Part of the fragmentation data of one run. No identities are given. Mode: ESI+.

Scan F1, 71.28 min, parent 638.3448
below 5%: m/z 148.121	283.265
5-20%: m/z 147.118	239.048	311.296	338.030	469.121	470.124	581.248
above 20% of base peak: m/z 337.026	393.089	394.093	525.184	526.187	582.251

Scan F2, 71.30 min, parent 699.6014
below 5%: m/z 269.324
5-20%: m/z 375.252
above 20% of base peak: m/z 357.252	429.295	681.634

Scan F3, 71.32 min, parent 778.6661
below 5%: m/z 731.651
5-20%: m/z 507.512	508.593	760.715	761.624
above 20% of base peak: m/z 743.578

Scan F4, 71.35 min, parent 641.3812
below 5%: m/z 407.293	509.482	605.712	614.929
5-20%: m/z 175.158	227.090	283.220	284.231	405.449	438.524	452.445	480.772	508.583	536.828	583.623	585.410	622.423	630.216
above 20% of base peak: m/z 195.041	389.234	623.652	624.549

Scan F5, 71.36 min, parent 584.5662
5-20%: m/z 90.051	220.179	357.858	475.191	566.573	574.952
above 20% of base peak: m/z 283.265	311.296	584.575

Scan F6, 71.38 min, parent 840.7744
below 5%: m/z 451.455
5-20%: m/z 522.265	523.263	551.300	774.547
above 20% of base peak: m/z 184.075	763.513	775.549

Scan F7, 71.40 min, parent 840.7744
below 5%: m/z 343.191	567.558	764.545	775.634
5-20%: m/z 399.322	451.526	507.612	677.664	762.454	777.715	792.553	794.529	805.512	822.885	823.679
above 20% of base peak: m/z 763.582	793.579

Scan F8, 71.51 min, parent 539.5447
5-20%: m/z 522.358
above 20% of base peak: m/z 467.485	521.516

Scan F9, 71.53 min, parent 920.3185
5-20%: m/z 443.170	903.088
above 20% of base peak: m/z 206.997	221.009	280.990	295.030	369.123

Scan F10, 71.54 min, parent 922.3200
below 5%: m/z 225.131	814.593
5-20%: m/z 208.075	209.060	282.123	283.190	443.212	444.473	886.028	903.989
above 20% of base peak: m/z 207.014	221.152	222.073	223.024	281.140	295.084	296.094	297.159	369.082	370.188	371.137	905.146

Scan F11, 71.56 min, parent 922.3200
below 5%: m/z 250.125
5-20%: m/z 207.893	208.986	282.006	444.056	445.134	885.782	886.920	903.835
above 20% of base peak: m/z 206.978	221.066	222.081	223.001	281.106	282.976	295.045	296.141	297.074	369.070	370.044	371.114	904.983

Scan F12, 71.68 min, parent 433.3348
below 5%: m/z 209.029	279.280
5-20%: m/z 373.169
above 20% of base peak: m/z 127.078	141.066	149.025	274.997	289.116	293.135	307.290	321.053	323.079	377.149	416.310

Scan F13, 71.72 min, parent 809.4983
below 5%: m/z 535.571	538.498
5-20%: m/z 339.910	537.669	791.818	792.654
above 20% of base peak: m/z 417.452	435.429

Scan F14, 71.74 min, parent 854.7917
5-20%: m/z 357.318	423.685	455.392	469.388	553.691	595.413	679.707	691.771	707.705	749.773	791.817
above 20% of base peak: m/z 413.205	441.426	451.489	479.549	507.610	581.562	693.615	777.894	819.885	836.878	837.715

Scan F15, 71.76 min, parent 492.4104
above 20% of base peak: m/z 95.086	97.102	97.953	228.234	278.806	287.125	296.304

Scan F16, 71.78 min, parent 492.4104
5-20%: m/z 474.450
above 20% of base peak: m/z 447.297

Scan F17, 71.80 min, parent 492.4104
5-20%: m/z 474.562
above 20% of base peak: m/z 447.334

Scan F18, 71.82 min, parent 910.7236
5-20%: m/z 489.069	626.613	652.603	657.177	679.654	694.178	735.676	777.886	836.004	855.473	863.713	865.254	877.771	892.107
above 20% of base peak: m/z 609.734	658.325	791.839	799.536	847.747	874.863	883.181	892.825

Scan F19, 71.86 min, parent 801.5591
above 20% of base peak: m/z 184.075	219.176

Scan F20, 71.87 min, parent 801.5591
below 5%: m/z 184.045
5-20%: m/z 203.127	728.425	782.965
above 20% of base peak: m/z 219.146	784.237

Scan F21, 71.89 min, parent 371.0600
5-20%: m/z 259.182	295.015	311.013	353.066	355.096
above 20% of base peak: m/z 195.041	329.017

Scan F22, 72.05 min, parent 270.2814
below 5%: m/z 228.232
5-20%: m/z 144.111	252.214	253.281
above 20% of base peak: m/z 158.173

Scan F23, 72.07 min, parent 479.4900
below 5%: m/z 121.156	205.196	223.168	265.334	269.322
5-20%: m/z 191.196	209.133	219.227	241.244	283.190	387.356	389.443
above 20% of base peak: m/z 227.215	237.168	255.167	405.435	407.329	425.430	461.443

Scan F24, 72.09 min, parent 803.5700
5-20%: m/z 221.183	257.760	281.977	297.853	427.841	442.656	510.773	569.204	756.039
above 20% of base peak: m/z 184.075	219.176	220.179

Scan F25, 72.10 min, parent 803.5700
below 5%: m/z 203.211	204.174	562.344
5-20%: m/z 221.201	729.523	730.556
above 20% of base peak: m/z 219.150	220.135	785.856	786.616

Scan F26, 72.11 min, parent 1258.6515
5-20%: m/z 322.066	622.252	718.951	1175.669	1183.079	1186.845	1211.294	1226.405	1229.575
above 20% of base peak: m/z 451.543	1155.092	1240.974

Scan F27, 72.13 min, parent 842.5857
below 5%: m/z 271.131	323.179	357.168	400.404	535.013
5-20%: m/z 109.102	183.864	273.839	363.994	455.365	510.345	777.550
above 20% of base peak: m/z 184.075

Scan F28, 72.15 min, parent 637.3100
5-20%: m/z 393.089	525.184
above 20% of base peak: m/z 581.248	637.310

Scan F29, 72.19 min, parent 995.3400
5-20%: m/z 208.002	223.020	249.066	342.039	451.739	491.030	740.229	743.246	777.694	900.807	908.097
above 20% of base peak: m/z 207.069	221.074	222.059	281.059	282.071	295.022	296.077	369.050	370.189	977.031	978.041

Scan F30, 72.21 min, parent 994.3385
below 5%: m/z 248.897	264.954	517.111	608.165
5-20%: m/z 443.112	976.877	977.577
above 20% of base peak: m/z 207.043	221.057	281.001	295.047	369.143

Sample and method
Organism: Mus musculus
MS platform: LTQ Orbitrap Velos
Preparation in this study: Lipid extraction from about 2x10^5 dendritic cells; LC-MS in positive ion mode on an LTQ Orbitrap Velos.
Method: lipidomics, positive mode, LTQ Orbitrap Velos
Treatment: West Nile virus wild type (WNV-NY)
Time: 24 h
Material: dendritic cells
Title: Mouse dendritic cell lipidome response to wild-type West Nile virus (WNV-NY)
